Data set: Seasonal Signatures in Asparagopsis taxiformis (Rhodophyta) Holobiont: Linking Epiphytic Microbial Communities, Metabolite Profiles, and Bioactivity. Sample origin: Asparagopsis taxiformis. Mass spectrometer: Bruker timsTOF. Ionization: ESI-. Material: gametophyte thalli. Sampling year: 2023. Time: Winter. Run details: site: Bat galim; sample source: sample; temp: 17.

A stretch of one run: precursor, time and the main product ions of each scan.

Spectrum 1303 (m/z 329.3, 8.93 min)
130.1 (35)
295.2 (28)
305.4 (31)
311.3 (89)
313.3 (93)
329.2 (50)
329.3 (999)

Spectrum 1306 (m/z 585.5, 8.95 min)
255.2 (999)
256.2 (143)

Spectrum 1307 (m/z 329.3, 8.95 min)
296.2 (33)
311.3 (51)
313.3 (150)
329.3 (999)

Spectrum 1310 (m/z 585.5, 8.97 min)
255.2 (999)
256.2 (107)

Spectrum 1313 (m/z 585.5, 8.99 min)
255.2 (999)
256.2 (174)

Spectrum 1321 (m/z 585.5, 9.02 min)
255.2 (999)
256.2 (149)

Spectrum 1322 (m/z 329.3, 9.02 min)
295.2 (69)
311.3 (103)
312.3 (38)
313.3 (93)
329.3 (999)

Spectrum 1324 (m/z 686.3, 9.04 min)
126.9 (604)
312.3 (999)
641.6 (555)

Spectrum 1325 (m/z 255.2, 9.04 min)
161.5 (15)
237.2 (16)
255.2 (999)

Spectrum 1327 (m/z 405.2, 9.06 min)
286.1 (493)
287.1 (274)
299.1 (317)
389.3 (999)
405.2 (889)

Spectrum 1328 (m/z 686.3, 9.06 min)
126.9 (999)

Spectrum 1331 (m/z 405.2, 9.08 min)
263.2 (155)
286.1 (311)
287.1 (999)
299.1 (176)
389.3 (961)
405.2 (709)

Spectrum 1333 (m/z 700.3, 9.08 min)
126.9 (197)
312.3 (999)
476.3 (282)
596.7 (187)
641.6 (686)

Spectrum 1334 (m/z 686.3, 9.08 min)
126.9 (684)
253.2 (999)

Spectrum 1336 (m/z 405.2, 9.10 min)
286.1 (207)
287.1 (414)
299.1 (234)
387.3 (180)
389.3 (567)
405.2 (999)

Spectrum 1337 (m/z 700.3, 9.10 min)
312.3 (999)
313.3 (293)
476.3 (203)
477.3 (130)
641.6 (766)
642.6 (196)

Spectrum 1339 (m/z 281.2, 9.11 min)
281.2 (115)
281.2 (999)

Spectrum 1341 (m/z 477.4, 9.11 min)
417.3 (999)
477.4 (656)

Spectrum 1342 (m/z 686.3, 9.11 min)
641.6 (999)

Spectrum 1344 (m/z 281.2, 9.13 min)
281.2 (999)

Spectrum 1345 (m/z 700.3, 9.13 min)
312.3 (999)
313.3 (258)
496.3 (164)
497.3 (102)
516.3 (194)
641.6 (112)
641.6 (332)
642.6 (146)

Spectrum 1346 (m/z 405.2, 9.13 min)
389.3 (126)
390.2 (84)
391.2 (33)
405.2 (999)
405.3 (25)

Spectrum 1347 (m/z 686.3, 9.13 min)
126.9 (867)
312.3 (999)
313.3 (886)
447.1 (698)

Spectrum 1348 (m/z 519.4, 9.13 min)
473.4 (999)

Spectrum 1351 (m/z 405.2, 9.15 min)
271.8 (19)
353.1 (18)
389.3 (128)
390.2 (55)
391.2 (22)
405.2 (999)
405.3 (21)

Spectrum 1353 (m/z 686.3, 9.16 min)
281.2 (781)
282.3 (799)
312.3 (944)
370.7 (908)
476.3 (999)
641.6 (926)

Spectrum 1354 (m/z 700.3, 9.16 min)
312.3 (999)
313.3 (316)
456.3 (144)
496.3 (204)
641.6 (297)
642.6 (131)

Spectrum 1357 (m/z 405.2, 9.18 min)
387.3 (41)
389.3 (133)
390.2 (105)
391.2 (115)
405.2 (999)
405.3 (42)

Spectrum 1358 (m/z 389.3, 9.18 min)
236.1 (999)

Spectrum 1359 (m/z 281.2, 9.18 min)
281.2 (14)
281.2 (999)

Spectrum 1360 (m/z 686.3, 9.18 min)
126.9 (783)
255.2 (453)
312.3 (824)
405.2 (515)
496.3 (412)
516.3 (433)
641.6 (999)

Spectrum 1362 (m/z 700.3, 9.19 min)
305.0 (264)
312.3 (999)
476.3 (308)
496.3 (189)
516.3 (387)
641.6 (383)
642.6 (365)
655.4 (163)

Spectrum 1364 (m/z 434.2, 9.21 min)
253.3 (836)
281.3 (999)

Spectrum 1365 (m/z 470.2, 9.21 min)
389.3 (276)
390.3 (805)
391.3 (306)
408.3 (999)
409.3 (829)

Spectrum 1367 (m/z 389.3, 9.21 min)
330.3 (791)
341.3 (999)

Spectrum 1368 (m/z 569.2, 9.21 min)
126.9 (918)
415.2 (999)

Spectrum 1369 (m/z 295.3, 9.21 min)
295.3 (999)

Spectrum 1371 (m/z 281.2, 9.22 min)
201.7 (16)
281.1 (18)
281.2 (999)

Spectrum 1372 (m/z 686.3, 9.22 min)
126.9 (813)
312.3 (999)
329.3 (283)
456.3 (320)
641.6 (365)

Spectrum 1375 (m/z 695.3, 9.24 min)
126.9 (11)
291.2 (8)
394.8 (12)
447.1 (27)
695.2 (8)
695.3 (999)

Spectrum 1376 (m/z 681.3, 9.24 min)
126.9 (111)
447.1 (32)
653.3 (52)
681.3 (999)
681.4 (32)
681.4 (36)

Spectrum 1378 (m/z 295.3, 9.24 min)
277.3 (133)
295.3 (999)

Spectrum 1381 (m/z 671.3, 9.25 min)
126.9 (941)
611.3 (413)
671.3 (999)

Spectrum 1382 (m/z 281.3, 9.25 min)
229.0 (28)
281.3 (999)

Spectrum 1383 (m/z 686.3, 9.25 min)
126.9 (999)
171.1 (354)
312.3 (338)
684.3 (409)

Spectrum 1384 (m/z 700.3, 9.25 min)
265.0 (103)
284.1 (101)
285.0 (151)
293.2 (108)
305.0 (166)
312.3 (111)
312.3 (999)
313.3 (400)
456.3 (98)
476.3 (141)
516.3 (262)
559.3 (96)
580.3 (126)
641.6 (526)
642.6 (189)
698.3 (234)

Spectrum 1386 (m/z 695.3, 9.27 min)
297.1 (6)
412.0 (6)
412.3 (7)
430.8 (5)
447.1 (9)
635.3 (9)
655.9 (5)
694.9 (6)
695.2 (5)
695.3 (999)

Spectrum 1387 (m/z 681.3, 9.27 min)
126.9 (40)
447.1 (27)
653.3 (17)
653.3 (19)
654.3 (24)
679.5 (20)
681.3 (999)

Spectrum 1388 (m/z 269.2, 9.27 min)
126.9 (97)
269.3 (999)

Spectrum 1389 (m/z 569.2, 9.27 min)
257.2 (999)

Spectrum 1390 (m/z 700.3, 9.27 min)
126.9 (106)
217.0 (84)
297.1 (80)
305.0 (229)
312.3 (999)
313.3 (161)
476.3 (175)
496.3 (88)
641.6 (451)
642.6 (80)
698.3 (165)
700.3 (104)

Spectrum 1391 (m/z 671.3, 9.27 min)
126.9 (693)
671.3 (999)

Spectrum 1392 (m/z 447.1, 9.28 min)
447.1 (999)

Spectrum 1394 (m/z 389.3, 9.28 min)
329.3 (999)

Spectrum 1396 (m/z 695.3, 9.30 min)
126.9 (19)
447.1 (19)
486.3 (9)
635.3 (8)
653.3 (11)
684.6 (8)
695.3 (999)

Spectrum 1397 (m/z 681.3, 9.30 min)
126.9 (54)
222.2 (31)
285.1 (33)
312.3 (28)
653.3 (45)
681.3 (999)

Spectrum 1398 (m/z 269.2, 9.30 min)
269.3 (999)

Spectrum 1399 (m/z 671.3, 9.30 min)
126.9 (319)
671.3 (999)

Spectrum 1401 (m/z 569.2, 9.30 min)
257.2 (999)

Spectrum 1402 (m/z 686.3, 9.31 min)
126.9 (999)
312.3 (721)
641.6 (564)

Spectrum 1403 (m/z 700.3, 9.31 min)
126.9 (200)
265.0 (200)
312.3 (999)
313.3 (237)
456.3 (247)
476.3 (358)
496.3 (261)
516.3 (194)
560.3 (227)
641.6 (962)
698.3 (170)

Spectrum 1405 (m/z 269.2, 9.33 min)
269.2 (999)

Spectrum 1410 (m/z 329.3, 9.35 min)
252.7 (27)
269.3 (97)
311.3 (91)
312.3 (32)
313.3 (98)
329.3 (999)

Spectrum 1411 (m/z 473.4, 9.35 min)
457.4 (112)
473.4 (999)

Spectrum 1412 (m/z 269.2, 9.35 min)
269.3 (999)

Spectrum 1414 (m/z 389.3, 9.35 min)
329.3 (999)

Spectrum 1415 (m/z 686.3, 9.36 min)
126.9 (366)
312.3 (310)
641.6 (999)
642.6 (289)

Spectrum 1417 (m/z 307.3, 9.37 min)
307.3 (999)

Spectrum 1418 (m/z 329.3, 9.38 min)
269.3 (84)
311.3 (52)
313.3 (113)
314.3 (36)
329.3 (999)

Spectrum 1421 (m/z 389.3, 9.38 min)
330.3 (999)

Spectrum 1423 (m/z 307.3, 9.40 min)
220.1 (434)
307.3 (540)
307.3 (999)

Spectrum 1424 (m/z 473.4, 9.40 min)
219.1 (371)
457.4 (216)
473.4 (999)

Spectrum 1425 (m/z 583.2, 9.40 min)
253.2 (338)
255.2 (999)
271.2 (314)

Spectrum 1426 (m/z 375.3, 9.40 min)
311.3 (999)
329.3 (999)
